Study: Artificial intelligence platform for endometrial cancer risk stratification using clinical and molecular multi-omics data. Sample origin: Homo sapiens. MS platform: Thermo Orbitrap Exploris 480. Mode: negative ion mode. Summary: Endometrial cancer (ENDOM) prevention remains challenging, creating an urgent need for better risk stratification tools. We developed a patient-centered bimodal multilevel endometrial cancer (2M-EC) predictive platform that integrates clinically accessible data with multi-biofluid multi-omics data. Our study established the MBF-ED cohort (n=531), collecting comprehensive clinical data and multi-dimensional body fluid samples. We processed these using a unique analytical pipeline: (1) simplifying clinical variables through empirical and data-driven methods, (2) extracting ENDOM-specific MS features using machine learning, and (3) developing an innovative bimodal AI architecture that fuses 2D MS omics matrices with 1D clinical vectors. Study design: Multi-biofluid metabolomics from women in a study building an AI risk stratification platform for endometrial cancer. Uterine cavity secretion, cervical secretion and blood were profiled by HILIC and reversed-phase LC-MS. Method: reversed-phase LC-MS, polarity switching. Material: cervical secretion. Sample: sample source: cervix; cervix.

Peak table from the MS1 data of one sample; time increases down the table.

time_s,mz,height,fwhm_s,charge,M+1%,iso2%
57,130.889,1.6e6,9,-,-,-
57,144.870,1.5e6,9,-,-,-
57,146.867,1.4e6,9,-,-,-
57,220.814,6.0e5,13,-,-,-
57,131.046,4.1e5,6,-,-,-
57,217.930,4.0e5,11,-,-,-
57,277.928,3.7e5,5,-,-,-
57,160.839,3.5e5,7,-,-,-
57,212.887,3.5e5,12,-,-,-
57,136.918,3.2e5,11,-,-,-
57,182.947,1.7e6,14,-,-,-
57,260.787,4.4e5,9,-,-,-
57,205.989,3.6e5,6,-,-,-
58,170.833,1.2e6,17,-,-,-
58,294.824,4.4e5,9,-,-,-
58,270.845,3.5e5,7,-,-,-
58,377.101,3.3e5,5,-,-,-
59,154.062,3.4e6,24,-,-,-
59,168.836,7.4e5,17,-,-,-
59,425.080,7.1e5,12,-,-,-
59,170.944,7.1e5,3,-,-,-
59,110.985,6.3e5,18,-,-,-
59,289.033,6.3e5,13,-,-,-
59,156.925,5.8e5,13,-,-,-
59,261.072,4.3e5,15,-,-,-
59,132.946,3.9e5,6,-,-,-
59,344.008,3.3e5,4,-,-,-
59,248.960,2.0e6,4,-,-,-
59,174.839,1.4e6,9,-,-,-
59,273.827,1.1e6,4,-,-,-
59,275.824,1.0e6,5,-,-,-
59,262.784,6.9e5,9,-,-,-
59,203.992,6.9e5,10,-,-,-
59,69.999,6.5e5,4,-,-,-
59,186.941,4.2e5,13,-,-,-
59,365.135,4.1e5,11,-,-,-
59,354.993,3.6e5,11,-,-,-
60,259.022,3.4e6,20,-,-,-
60,200.922,1.9e6,14,-,-,-
60,224.999,1.7e6,9,-,-,-
60,184.944,1.3e6,13,-,-,-
60,196.811,1.3e6,18,-,-,-
60,129.019,1.0e6,7,-,-,-
60,200.805,9.0e5,19,-,-,-
60,219.969,5.2e5,9,-,-,-
60,228.852,3.7e5,9,-,-,-
60,210.028,3.3e5,9,-,-,-
61,252.980,3.5e6,11,1,12,32
61,307.035,2.7e6,11,-,-,-
61,116.928,2.6e6,19,-,-,-
61,259.130,9.1e5,7,-,-,-
61,146.970,8.4e5,13,-,-,-
61,226.007,7.2e5,15,-,-,-
61,310.938,3.6e5,12,-,-,-
61,224.010,8.6e5,13,-,-,-
61,172.830,5.6e5,17,-,-,-
61,364.993,4.2e5,11,-,-,-
62,89.039,5.0e5,9,-,-,-
62,217.012,4.4e5,10,-,-,-
62,366.057,3.3e5,5,-,-,-
63,237.002,1.1e6,13,1,23,60
63,239.988,4.7e5,13,-,-,-
63,322.044,4.3e5,11,-,-,-
63,231.967,4.2e5,11,-,-,-
63,116.972,7.6e5,24,-,-,-
63,291.057,5.4e5,11,-,-,-
63,203.014,4.3e5,15,-,-,-
63,148.968,4.3e5,15,-,-,-
63,179.841,3.4e5,11,-,-,-
63,118.969,3.3e5,18,-,-,-
64,173.104,3.0e6,40,-,-,-
64,277.024,2.4e6,11,1,11,-
64,202.041,6.9e5,14,-,-,-
64,89.046,4.6e5,11,-,-,-
64,279.858,3.3e5,5,-,-,-
65,222.969,1.3e6,13,-,-,-
65,145.014,7.7e5,18,-,-,-
65,224.966,4.8e5,14,-,-,-
65,206.991,4.1e5,9,-,-,-
65,221.842,9.4e5,6,-,-,-
65,261.047,4.9e5,11,-,-,-
65,258.819,3.4e5,5,-,-,-
66,259.816,1.6e6,5,-,-,-
66,219.845,1.5e6,5,-,-,-
66,256.822,3.8e5,6,-,-,-
67,208.983,7.8e5,17,-,-,-
67,229.156,6.8e5,11,-,-,-
67,247.014,3.6e6,17,-,-,-
67,116.072,1.2e6,36,-,-,-
67,359.027,3.5e5,11,-,-,-
67,246.062,3.5e5,11,-,-,-
68,171.015,1.2e6,17,-,-,-
68,129.019,6.3e5,7,-,-,-
68,311.540,6.0e5,9,-,-,-
68,278.065,4.6e5,12,-,-,-
68,363.091,4.0e5,9,-,-,-
68,99.926,3.9e5,11,-,-,-
68,180.917,3.6e5,13,-,-,-
68,240.049,3.3e5,9,-,-,-
69,124.007,2.2e6,3,-,-,-
69,199.019,1.6e6,7,-,-,-
69,421.028,6.1e5,15,-,-,-
69,185.845,5.7e5,5,-,-,-
69,401.953,4.9e5,31,-,-,-
69,231.063,4.5e5,27,-,-,-
69,554.123,3.2e5,17,-,-,-
69,73.029,3.6e6,13,-,-,-
69,178.920,1.0e6,15,-,-,-
69,183.848,8.7e5,5,-,-,-
69,348.097,7.0e5,11,-,-,-
69,231.036,6.1e5,17,-,-,-
69,157.872,3.7e5,6,-,-,-
70,399.046,2.3e6,15,-,-,-
70,517.177,6.3e5,5,1,24,-
70,202.965,6.0e5,20,-,-,-
70,155.874,5.4e5,7,-,-,-
70,553.154,4.0e5,6,-,-,-
70,174.002,4.0e5,13,-,-,-
70,285.118,3.6e5,10,-,-,-
70,171.947,3.6e5,8,-,-,-
71,188.046,2.2e6,13,1,8,-
71,134.047,8.5e5,15,-,-,-
71,176.981,7.0e5,32,-,-,-
71,178.880,4.8e5,6,-,-,-
71,224.980,4.7e5,9,-,-,-
71,248.054,4.4e5,13,-,-,-
71,351.557,4.0e5,9,-,-,-
71,389.161,3.7e5,5,-,-,-
71,112.052,1.4e6,18,-,-,-
71,318.087,1.0e6,10,-,-,-
71,294.043,7.6e5,13,-,-,-
71,168.018,6.0e5,8,-,-,-
71,279.034,4.3e5,7,-,-,-
71,193.950,4.1e5,6,-,-,-
71,329.016,3.7e5,17,-,-,-
72,283.164,1.3e6,7,1,13,-
72,112.980,4.9e5,5,-,-,-
72,599.194,4.9e5,15,-,-,-
72,248.017,3.6e5,11,-,-,-
73,115.040,1.8e6,7,-,-,-
73,190.043,8.1e5,12,-,-,-
73,335.049,4.1e5,7,-,-,-
73,168.024,2.0e6,11,1,13,-
73,262.070,1.1e6,10,-,-,-
73,292.080,1.1e6,9,-,-,-
73,413.130,8.6e5,9,1,23,-
73,124.015,8.4e5,11,-,-,-
73,333.143,6.5e5,7,-,-,-
73,264.032,6.0e5,9,-,-,-
73,112.990,5.9e5,7,-,-,-
73,163.040,4.8e5,11,-,-,-
73,226.977,3.9e5,15,-,-,-
74,113.989,2.0e6,10,-,-,-
74,154.974,1.2e6,7,-,-,-
74,272.099,1.0e6,10,1,25,-
74,112.991,7.3e5,11,-,-,-
74,264.934,5.3e5,5,-,-,-
74,114.990,4.5e5,9,-,-,-
74,99.006,4.5e5,12,-,-,-
74,384.935,3.7e5,7,-,-,-
74,98.025,3.6e5,19,-,-,-
75,152.978,3.0e6,7,-,-,-
75,116.928,2.1e6,11,-,-,-
75,288.076,1.7e6,9,1,13,-
75,238.025,1.3e6,9,1,10,25
75,194.989,1.3e6,13,-,-,-
75,130.051,6.3e5,13,-,-,-
75,145.098,6.1e5,32,-,-,-
75,112.981,5.9e5,5,-,-,-
75,112.980,5.9e5,9,-,-,-
75,197.963,4.0e5,16,-,-,-
75,362.051,1.0e6,11,-,-,-
75,202.048,6.5e5,8,-,-,-
75,304.060,6.1e5,7,-,-,-
75,270.096,3.5e5,11,-,-,-
76,342.057,3.8e5,9,-,-,-
77,633.127,3.5e6,9,1,26,13
77,655.109,1.6e6,9,1,29,14
77,215.140,1.5e6,7,1,12,-
77,215.104,9.7e5,9,-,-,-
77,677.090,7.6e5,10,1,22,-
77,671.075,5.8e5,7,-,-,-
77,247.039,3.8e5,26,-,-,-
77,306.066,1.4e6,7,2,32,-
77,276.085,1.0e6,10,1,21,-
77,272.089,1.0e6,9,-,-,-
77,316.060,6.8e5,8,2,25,-
77,317.148,5.0e5,9,-,-,-
77,324.042,3.9e5,6,-,-,-
78,222.030,1.4e6,9,1,10,30
78,347.040,9.5e5,11,-,-,-
78,306.999,9.1e5,20,-,-,-
78,649.093,7.5e5,8,1,32,-
78,281.112,4.9e5,8,-,-,-
78,352.071,3.5e5,7,-,-,-
79,259.130,2.5e6,7,1,12,-
79,251.015,7.6e5,17,-,-,-
79,351.133,4.7e5,7,-,-,-
79,147.045,2.8e6,14,1,11,-
79,139.001,8.4e5,5,-,-,-
